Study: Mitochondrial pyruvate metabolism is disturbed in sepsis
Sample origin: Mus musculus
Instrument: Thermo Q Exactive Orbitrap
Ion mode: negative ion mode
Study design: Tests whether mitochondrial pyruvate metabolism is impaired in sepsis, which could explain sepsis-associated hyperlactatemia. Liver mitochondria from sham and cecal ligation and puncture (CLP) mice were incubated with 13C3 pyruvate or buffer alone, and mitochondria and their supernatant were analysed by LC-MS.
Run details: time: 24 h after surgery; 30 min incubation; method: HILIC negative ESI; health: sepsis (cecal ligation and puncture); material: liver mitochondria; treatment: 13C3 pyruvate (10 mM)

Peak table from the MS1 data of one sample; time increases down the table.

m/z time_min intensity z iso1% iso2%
450.070 22.92 9.4e5 - - -
212.135 22.94 6.1e5 - - -
901.146 22.94 5.7e5 - - -
73.029 22.96 5.0e6 - - -
156.139 22.97 1.8e6 1 10 -
455.275 22.97 1.4e6 1 23 -
471.270 22.97 7.3e5 1 33 -
328.047 22.97 7.1e5 - - -
169.087 22.98 2.4e6 1 10 -
294.130 22.98 8.7e5 - - -
213.132 22.99 7.7e6 1 5 3
425.264 22.99 1.5e6 - - -
441.295 22.99 1.0e6 - - -
285.180 23.00 1.4e6 1 19 -
422.201 23.00 1.3e6 - - -
441.259 23.00 5.8e5 - - -
73.029 23.02 5.9e6 1 4 -
188.092 23.02 2.1e6 - - -
128.108 23.05 1.5e7 - - -
125.097 23.06 7.6e5 - - -
237.123 23.06 6.0e5 - - -
226.136 23.07 1.1e6 - - -
511.338 23.08 6.0e5 - - -
226.138 23.09 2.4e6 - - -
241.107 23.09 5.7e5 - - -
439.280 23.10 3.9e6 1 24 -
469.291 23.10 2.2e6 1 25 -
226.150 23.10 2.2e6 - - -
512.333 23.10 5.1e5 - - -
415.243 23.10 5.0e5 - - -
169.123 23.11 5.7e5 - - -
467.275 23.11 5.2e5 - - -
475.278 23.12 6.1e5 - - -
455.311 23.13 1.9e6 1 27 -
308.146 23.13 1.7e6 1 18 -
227.141 23.13 1.6e6 - - -
481.291 23.13 1.2e6 - - -
328.247 23.13 9.3e5 - - -
436.218 23.14 3.1e6 1 18 -
322.131 23.14 1.4e6 - - -
453.295 23.15 8.0e6 1 25 4
238.144 23.15 3.3e6 - - -
286.128 23.17 8.5e5 - - -
226.180 23.17 5.0e5 - - -
228.150 23.17 2.6e6 - - -
220.133 23.17 7.6e5 - - -
130.944 23.18 1.5e7 - - -
129.092 23.18 1.6e6 - - -
298.164 23.18 1.6e6 - - -
525.353 23.18 9.7e5 1 33 -
260.149 23.19 9.9e6 1 13 -
580.432 23.19 6.0e5 1 36 -
129.111 23.20 1.7e6 - - -
209.105 23.20 1.1e6 - - -
271.246 23.20 9.0e5 - - -
508.346 23.20 6.0e5 - - -
223.144 23.21 5.0e6 1 14 -
226.153 23.22 7.1e5 - - -
507.343 23.23 1.7e6 - - -
165.055 23.23 5.1e5 - - -
353.278 23.24 7.2e6 1 22 -
270.242 23.24 5.6e6 - - -
201.113 23.25 1.7e6 1 13 -
225.100 23.25 6.6e5 - - -
325.175 23.26 6.7e5 - - -
354.062 23.27 1.0e6 - - -
172.134 23.27 5.9e5 - - -
262.180 23.29 8.5e5 - - -
244.118 23.30 1.6e6 - - -
315.118 23.31 6.7e5 - - -
301.211 23.32 1.4e6 1 22 -
282.133 23.33 3.7e6 - - -
271.154 23.34 1.0e6 - - -
180.103 23.36 2.1e6 1 10 -
283.136 23.36 5.4e5 - - -
210.113 23.38 5.5e6 1 12 -
372.200 23.40 9.6e5 - - -
300.143 23.41 1.0e6 - - -
185.118 23.41 7.4e5 - - -
314.195 23.42 2.1e6 1 18 -
224.092 23.44 1.2e6 - - -
99.009 23.45 1.0e6 - - -
241.191 23.45 8.9e5 - - -
245.158 23.47 5.5e5 - - -
314.159 23.48 1.3e6 - - -
282.206 23.49 1.3e6 - - -
223.082 23.51 1.2e6 - - -
379.294 23.51 1.0e6 1 28 -
198.088 23.51 6.7e5 - - -
244.154 23.52 4.6e6 - - -
99.009 23.52 9.6e5 - - -
139.076 23.53 5.0e6 1 8 -
215.128 23.53 4.5e6 1 11 -
196.097 23.53 1.9e6 - - -
258.170 23.53 1.0e6 - - -
283.237 23.53 8.0e5 - - -
343.258 23.54 2.4e6 1 19 -
251.115 23.54 9.0e5 - - -
339.299 23.56 1.3e6 1 27 -
206.118 23.62 3.0e6 1 15 -
267.178 23.62 2.1e6 - - -
329.206 23.62 5.4e5 - - -
99.009 23.63 8.5e5 - - -
199.097 23.63 8.2e5 - - -
266.175 23.66 1.3e7 - - -
156.103 23.67 1.3e7 - - -
212.165 23.67 8.3e6 - - -
127.113 23.67 1.6e6 - - -
99.009 23.68 9.8e5 - - -
352.156 23.68 9.0e5 - - -
341.214 23.69 2.7e6 - - -
238.107 23.70 1.1e6 - - -
213.168 23.71 1.2e6 - - -
340.210 23.72 1.4e7 - - -
208.097 23.72 7.3e5 - - -
343.185 23.75 6.6e5 - - -
168.139 23.76 1.2e6 - - -
411.321 23.76 1.1e6 1 28 -
295.201 23.76 7.6e5 - - -
224.165 23.77 1.3e6 1 17 -
99.009 23.77 9.5e5 - - -
316.166 23.77 7.8e5 - - -
252.087 23.77 6.0e5 - - -
264.123 23.78 1.4e6 - - -
220.097 23.82 2.0e6 - - -
207.149 23.83 2.7e6 - - -
399.321 23.84 4.1e6 1 25 -
253.155 23.84 3.1e6 - - -
229.143 23.84 6.0e5 - - -
270.133 23.85 6.2e6 1 14 -
274.128 23.85 1.3e6 - - -
141.092 23.86 9.9e6 - - -
213.112 23.89 6.8e6 1 12 -
260.149 23.89 5.8e6 1 12 -
300.180 23.90 9.2e6 1 16 -
242.175 23.90 8.0e6 1 15 -
313.211 23.90 2.9e6 1 16 -
222.149 23.90 2.6e6 - - -
123.081 23.90 1.4e6 - - -
169.123 23.90 1.1e6 - - -
287.196 23.90 9.1e5 - - -
142.095 23.90 8.6e5 - - -
299.232 23.91 6.8e5 - - -
192.139 23.96 1.0e6 - - -
225.112 23.96 5.3e5 - - -
224.092 23.98 2.5e6 - - -
242.132 23.98 2.4e6 - - -
483.306 23.98 1.9e6 - - -
272.149 23.98 1.4e6 1 19 -
114.092 23.98 1.4e6 - - -
242.127 23.98 7.4e5 - - -
305.133 23.98 7.4e5 - - -
285.253 23.98 5.8e5 - - -
241.155 23.98 5.0e5 - - -
582.448 23.98 4.9e5 - - -
242.146 23.99 2.1e6 - - -
140.108 23.99 1.5e6 - - -
485.321 23.99 1.2e6 1 31 -
242.148 23.99 1.1e6 - - -
471.306 23.99 7.4e5 - - -
253.191 23.99 7.0e5 - - -
196.134 24.00 5.6e6 1 14 -
484.309 24.01 4.9e5 - - -
324.140 24.02 1.4e6 - - -
507.268 24.02 6.9e5 - - -
170.155 24.03 1.6e7 1 11 -
198.149 24.03 2.0e6 1 13 -
243.136 24.03 1.4e6 - - -
264.123 24.03 7.0e5 - - -
342.062 24.04 5.0e6 1 7 -
452.212 24.04 3.2e6 - - -
537.317 24.04 1.4e6 - - -
483.270 24.04 5.6e5 - - -
327.263 24.05 1.1e6 - - -
557.344 24.05 9.3e5 - - -
280.154 24.05 5.5e5 - - -
355.257 24.06 1.5e6 - - -
354.189 24.07 1.3e6 - - -
97.066 24.07 4.9e5 - - -
453.216 24.08 5.6e5 - - -
244.143 24.09 2.8e6 1 16 -
274.201 24.09 2.3e6 1 17 -
223.144 24.09 2.1e6 - - -
270.086 24.09 1.5e6 - - -
513.353 24.09 1.1e6 1 32 -
271.084 24.09 9.9e5 - - -
264.123 24.09 5.9e5 - - -
239.147 24.11 5.3e5 - - -
330.226 24.12 1.8e6 1 19 -
270.206 24.12 1.7e6 1 16 -
324.190 24.12 6.4e5 - - -
286.265 24.12 6.0e5 - - -
527.333 24.13 6.2e5 - - -
251.131 24.13 5.8e5 - - -
269.087 24.20 1.4e7 1 9 -
240.159 24.20 1.2e7 1 14 -
211.153 24.20 1.5e6 - - -
209.066 24.21 3.9e6 1 7 -
281.185 24.21 1.2e6 - - -
99.009 24.21 1.0e6 - - -
